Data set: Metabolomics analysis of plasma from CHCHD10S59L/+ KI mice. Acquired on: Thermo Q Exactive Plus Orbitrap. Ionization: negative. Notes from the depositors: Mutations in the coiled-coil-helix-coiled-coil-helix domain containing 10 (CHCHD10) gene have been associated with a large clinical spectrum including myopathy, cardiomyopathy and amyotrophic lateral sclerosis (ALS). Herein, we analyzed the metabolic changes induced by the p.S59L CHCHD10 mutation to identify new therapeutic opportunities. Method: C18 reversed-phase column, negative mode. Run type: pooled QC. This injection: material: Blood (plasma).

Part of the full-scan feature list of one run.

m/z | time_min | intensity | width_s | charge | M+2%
464.302 | 11.78 | 6.9e5 | 3 | 1 | -
381.192 | 11.78 | 1.6e5 | 2 | - | -
365.195 | 11.78 | 4.6e5 | 4 | - | -
339.218 | 11.78 | 4.2e5 | 6 | 1 | -
354.229 | 11.78 | 2.3e5 | 3 | - | -
532.290 | 11.78 | 1.7e5 | 2 | - | -
429.250 | 11.79 | 2.0e5 | 6 | 1 | -
323.223 | 11.79 | 1.7e5 | 4 | - | -
347.146 | 11.79 | 4.0e5 | 4 | 1 | -
415.133 | 11.79 | 1.6e5 | 4 | - | -
455.275 | 11.80 | 4.5e5 | 3 | 1 | -
523.262 | 11.80 | 2.4e5 | 3 | 1 | -
360.276 | 11.82 | 7.6e5 | 3 | 1 | -
118.926 | 11.83 | 2.7e5 | 2 | - | -
269.176 | 11.83 | 3.3e5 | 6 | 1 | -
556.327 | 11.83 | 3.0e5 | 4 | 1 | -
366.265 | 11.84 | 1.5e5 | 7 | - | -
281.176 | 11.87 | 1.6e5 | 8 | - | -
601.324 | 11.87 | 1.6e5 | 2 | - | -
117.918 | 11.88 | 7.7e5 | 2 | - | -
333.208 | 11.88 | 3.5e5 | 5 | 1 | -
118.926 | 11.88 | 2.9e5 | 7 | - | -
437.291 | 11.88 | 2.8e5 | 3 | 1 | -
394.891 | 11.88 | 1.9e5 | 79 | - | -
253.181 | 11.88 | 2.2e5 | 3 | - | -
241.181 | 11.89 | 8.3e5 | 5 | 1 | -
349.203 | 11.89 | 2.7e5 | 5 | - | -
423.199 | 11.89 | 2.4e5 | 3 | - | -
355.211 | 11.90 | 6.2e5 | 3 | 1 | -
377.195 | 11.90 | 4.7e5 | 5 | - | -
646.299 | 11.90 | 2.9e5 | 10 | - | -
298.157 | 11.90 | 2.0e5 | 48 | - | -
445.183 | 11.90 | 1.5e5 | 5 | - | -
197.118 | 11.91 | 1.8e5 | 3 | - | -
377.234 | 11.91 | 1.6e5 | 5 | - | -
433.183 | 11.92 | 6.5e5 | 3 | 1 | -
311.185 | 11.92 | 5.9e5 | 4 | 1 | -
379.172 | 11.92 | 2.6e5 | 3 | 1 | -
427.166 | 11.92 | 1.6e5 | 3 | - | -
117.918 | 11.92 | 7.5e5 | 5 | - | -
487.344 | 11.92 | 3.0e5 | 3 | 1 | -
501.170 | 11.92 | 1.9e5 | 4 | - | -
114.989 | 11.93 | 1.7e5 | 10 | - | -
648.314 | 11.93 | 3.9e5 | 4 | 1 | -
349.239 | 11.93 | 2.3e5 | 4 | 1 | -
342.229 | 11.93 | 1.9e5 | 5 | - | -
716.302 | 11.93 | 1.6e5 | 3 | - | -
283.153 | 11.95 | 2.5e5 | 3 | - | -
353.234 | 11.96 | 3.8e5 | 8 | - | -
201.149 | 11.97 | 4.5e5 | 11 | - | -
301.239 | 11.97 | 3.3e5 | 3 | 1 | -
253.145 | 11.97 | 2.4e5 | 4 | - | -
117.918 | 11.98 | 8.5e5 | 4 | - | -
270.208 | 11.98 | 3.4e5 | 3 | 1 | -
118.926 | 11.99 | 2.8e5 | 3 | - | -
250.112 | 12.00 | 2.3e5 | 6 | - | -
515.186 | 12.00 | 3.1e5 | 3 | - | -
449.328 | 12.00 | 1.6e5 | 3 | 1 | -
327.218 | 12.00 | 5.6e5 | 5 | 1 | -
447.199 | 12.01 | 7.8e5 | 4 | 1 | -
307.153 | 12.01 | 3.3e5 | 3 | 1 | -
279.160 | 12.01 | 2.3e5 | 3 | - | -
513.170 | 12.01 | 2.1e5 | 5 | - | -
441.181 | 12.01 | 1.8e5 | 4 | 1 | -
355.211 | 12.02 | 7.2e5 | 3 | 1 | -
423.199 | 12.02 | 3.0e5 | 2 | 1 | -
439.166 | 12.02 | 2.2e5 | 4 | - | -
507.153 | 12.02 | 1.6e5 | 4 | - | -
445.183 | 12.02 | 5.4e5 | 5 | 1 | -
209.118 | 12.02 | 2.7e5 | 3 | - | -
391.138 | 12.03 | 3.3e5 | 5 | - | -
241.181 | 12.03 | 3.8e5 | 4 | 1 | -
227.165 | 12.03 | 2.9e5 | 3 | 1 | -
359.245 | 12.03 | 2.5e5 | 9 | - | -
359.208 | 12.03 | 2.1e5 | 3 | - | -
437.291 | 12.04 | 2.9e5 | 3 | 1 | -
285.208 | 12.06 | 3.4e5 | 4 | - | -
305.174 | 12.06 | 2.2e5 | 3 | - | -
297.153 | 12.06 | 1.1e6 | 62 | - | -
283.192 | 12.06 | 8.6e5 | 4 | - | -
132.922 | 12.06 | 7.9e5 | 21 | - | -
304.192 | 12.06 | 3.2e5 | 3 | 1 | -
118.926 | 12.06 | 3.1e5 | 2 | - | -
441.316 | 12.06 | 2.7e5 | 32 | - | -
373.203 | 12.06 | 2.3e5 | 4 | - | -
211.134 | 12.07 | 2.2e5 | 3 | - | -
313.239 | 12.07 | 9.2e5 | 6 | 1 | -
381.227 | 12.07 | 1.7e5 | 8 | - | -
361.161 | 12.08 | 3.2e5 | 3 | - | -
429.149 | 12.08 | 1.8e5 | 4 | - | -
284.195 | 12.08 | 1.6e5 | 3 | - | -
293.174 | 12.08 | 1.1e6 | 3 | 1 | -
347.185 | 12.08 | 2.2e5 | 3 | 1 | -
279.197 | 12.09 | 7.0e5 | 3 | 1 | -
295.192 | 12.09 | 1.9e5 | 6 | - | -
146.960 | 12.10 | 5.9e5 | 23 | - | -
340.250 | 12.10 | 4.8e5 | 3 | 1 | -
367.192 | 12.10 | 3.0e5 | 3 | 1 | -
341.234 | 12.10 | 2.4e5 | 9 | - | -
384.276 | 12.10 | 2.0e5 | 4 | 1 | -
628.327 | 12.10 | 2.1e5 | 4 | - | -
604.327 | 12.11 | 3.0e5 | 5 | - | -
381.240 | 12.11 | 2.4e5 | 8 | 1 | -
483.363 | 12.12 | 2.2e5 | 25 | - | -
117.918 | 12.12 | 7.8e5 | 2 | - | -
280.983 | 12.12 | 1.7e5 | 6 | - | -
114.933 | 12.13 | 5.7e5 | 23 | - | -
114.989 | 12.13 | 1.8e5 | 27 | - | -
345.132 | 12.13 | 2.4e5 | 3 | 1 | -
405.229 | 12.13 | 2.2e5 | 4 | 1 | -
441.250 | 12.15 | 1.9e5 | 5 | 1 | 26
117.918 | 12.15 | 7.9e5 | 3 | - | -
543.256 | 12.15 | 5.0e5 | 3 | 1 | -
514.285 | 12.15 | 4.4e5 | 5 | 1 | -
229.144 | 12.15 | 2.5e5 | 4 | - | -
375.255 | 12.15 | 2.2e5 | 3 | 1 | -
611.244 | 12.15 | 1.9e5 | 3 | 1 | -
530.280 | 12.15 | 1.6e5 | 14 | 1 | -
310.239 | 12.16 | 3.4e5 | 3 | 1 | -
221.154 | 12.16 | 2.8e5 | 3 | - | -
383.242 | 12.17 | 5.4e5 | 3 | 1 | -
118.926 | 12.17 | 2.9e5 | 6 | - | -
451.230 | 12.17 | 2.0e5 | 3 | 1 | -
298.239 | 12.17 | 1.7e5 | 3 | - | -
267.197 | 12.19 | 1.1e6 | 4 | 1 | -
357.229 | 12.19 | 9.6e5 | 3 | 1 | -
255.197 | 12.19 | 8.4e5 | 5 | - | -
379.211 | 12.19 | 2.6e5 | 4 | 1 | -
201.113 | 12.19 | 2.0e5 | 5 | - | -
582.343 | 12.19 | 4.1e5 | 5 | 1 | -
243.197 | 12.19 | 2.1e5 | 4 | 1 | -
325.239 | 12.19 | 1.8e5 | 4 | - | -
301.239 | 12.20 | 5.3e5 | 6 | - | -
415.271 | 12.20 | 4.2e5 | 4 | 1 | -
377.195 | 12.21 | 2.0e5 | 5 | - | -
269.213 | 12.21 | 6.2e5 | 7 | 1 | -
325.200 | 12.21 | 2.1e5 | 3 | 1 | -
447.162 | 12.21 | 2.0e5 | 2 | - | -
599.321 | 12.22 | 2.4e5 | 74 | - | -
90.932 | 12.23 | 3.7e5 | 157 | - | -
457.333 | 12.23 | 3.8e5 | 3 | 1 | -
485.217 | 12.24 | 5.3e5 | 3 | 1 | -
507.198 | 12.24 | 1.7e5 | 3 | 1 | -
342.265 | 12.25 | 1.1e6 | 3 | 1 | -
241.181 | 12.25 | 4.6e5 | 4 | 1 | -
194.924 | 12.25 | 2.1e5 | 92 | - | -
118.926 | 12.26 | 3.1e5 | 2 | - | -
176.960 | 12.26 | 1.8e5 | 83 | - | -
171.102 | 12.27 | 4.9e5 | 14 | - | -
146.960 | 12.27 | 6.1e5 | 4 | - | -
92.928 | 12.28 | 1.7e5 | 17 | - | -
256.192 | 12.29 | 2.7e5 | 3 | 1 | -
293.213 | 12.29 | 4.5e5 | 4 | 1 | -
229.181 | 12.29 | 4.0e5 | 4 | 1 | -
372.902 | 12.29 | 2.9e5 | 47 | - | -
576.865 | 12.29 | 2.0e5 | 28 | - | -
385.224 | 12.29 | 1.9e5 | 3 | - | -
117.918 | 12.29 | 8.9e5 | 2 | - | -
403.211 | 12.29 | 2.1e5 | 6 | - | -
249.032 | 12.29 | 2.1e5 | 9 | - | -
340.250 | 12.29 | 1.9e5 | 2 | - | -
335.223 | 12.30 | 9.5e5 | 4 | 1 | -
359.223 | 12.30 | 2.1e5 | 4 | 1 | -
291.197 | 12.30 | 2.9e5 | 4 | 1 | -
660.344 | 12.31 | 1.6e5 | 5 | - | -
718.857 | 12.31 | 1.5e5 | 14 | - | -
379.211 | 12.32 | 1.9e5 | 3 | - | -
371.244 | 12.32 | 9.2e5 | 5 | 1 | -
357.229 | 12.33 | 7.2e5 | 4 | 1 | -
295.228 | 12.33 | 3.7e5 | 3 | 1 | -
118.926 | 12.33 | 3.2e5 | 4 | - | -
393.227 | 12.33 | 2.5e5 | 3 | - | -
301.239 | 12.33 | 4.6e5 | 3 | 1 | -
716.233 | 12.34 | 2.2e5 | 6 | - | -
311.180 | 12.35 | 2.4e5 | 22 | - | -
648.245 | 12.36 | 6.0e5 | 6 | 1 | -
383.242 | 12.36 | 5.3e5 | 3 | - | -
510.254 | 12.36 | 4.0e5 | 6 | - | -
445.150 | 12.36 | 3.9e5 | 20 | - | -
503.339 | 12.36 | 2.0e5 | 2 | - | -
451.230 | 12.36 | 1.7e5 | 3 | - | -
117.918 | 12.37 | 1.0e6 | 4 | - | -
393.250 | 12.37 | 4.8e5 | 3 | 1 | -
260.917 | 12.37 | 2.6e5 | 70 | - | -
525.321 | 12.37 | 1.9e5 | 2 | 1 | -
115.932 | 12.37 | 1.8e5 | 7 | - | -
457.333 | 12.37 | 3.8e5 | 3 | 1 | -
297.208 | 12.37 | 1.6e5 | 6 | - | -
255.197 | 12.37 | 3.0e5 | 6 | 1 | -
342.265 | 12.38 | 9.4e5 | 3 | 1 | -
118.926 | 12.38 | 3.1e5 | 6 | - | -
340.250 | 12.38 | 2.6e5 | 5 | 1 | -
215.165 | 12.38 | 2.3e5 | 12 | - | -
337.239 | 12.39 | 2.7e5 | 5 | - | -
307.190 | 12.39 | 9.1e5 | 3 | 1 | -
445.258 | 12.39 | 4.4e5 | 3 | 1 | -
344.281 | 12.39 | 4.3e5 | 4 | 1 | -
313.182 | 12.40 | 3.6e5 | 3 | 1 | -
375.177 | 12.40 | 3.6e5 | 3 | 1 | -
381.169 | 12.41 | 2.1e5 | 3 | - | -
